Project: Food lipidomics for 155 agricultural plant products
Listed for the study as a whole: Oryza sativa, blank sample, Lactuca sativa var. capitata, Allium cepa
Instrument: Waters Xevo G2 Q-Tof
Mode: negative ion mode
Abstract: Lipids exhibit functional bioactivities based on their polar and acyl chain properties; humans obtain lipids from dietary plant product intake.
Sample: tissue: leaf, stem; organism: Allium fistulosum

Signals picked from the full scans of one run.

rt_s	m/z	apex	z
304	695.4618	2.6e2	-
304	890.5876	2.2e2	-
304	697.4840	2.0e2	-
304	892.6604	1.8e2	-
305	862.5532	3.9e2	-
305	820.5734	3.6e2	-
305	818.5792	3.9e2	-
305	871.5805	2.8e2	-
305	1011.5677	1.9e2	-
306	827.6424	3.7e2	-
306	811.6412	2.7e2	-
306	1022.4946	2.2e2	-
307	109.0407	7.8e2	-
307	952.5160	5.1e2	-
307	842.5879	4.9e2	1
307	819.5539	2.3e2	-
307	669.4473	7.1e2	-
307	859.6087	6.7e2	-
307	888.5949	5.5e2	-
307	554.4603	3.3e2	-
307	764.5990	2.6e2	-
308	826.6427	6.9e2	-
308	599.5351	6.4e2	-
308	669.4612	6.3e2	-
308	1084.5049	3.0e2	-
308	1022.4697	2.9e2	-
308	724.5503	2.9e2	-
308	485.2862	2.4e2	-
308	101.9341	2.1e2	-
308	626.5465	7.1e2	-
308	199.8063	5.9e2	-
308	322.7169	5.6e2	-
308	870.6081	5.0e2	-
308	671.4642	3.6e2	-
308	988.4998	2.2e2	-
308	555.4451	6.3e2	-
308	107.0235	4.3e2	-
308	159.9787	3.3e2	-
309	884.5503	5.5e2	-
309	883.5316	5.5e2	-
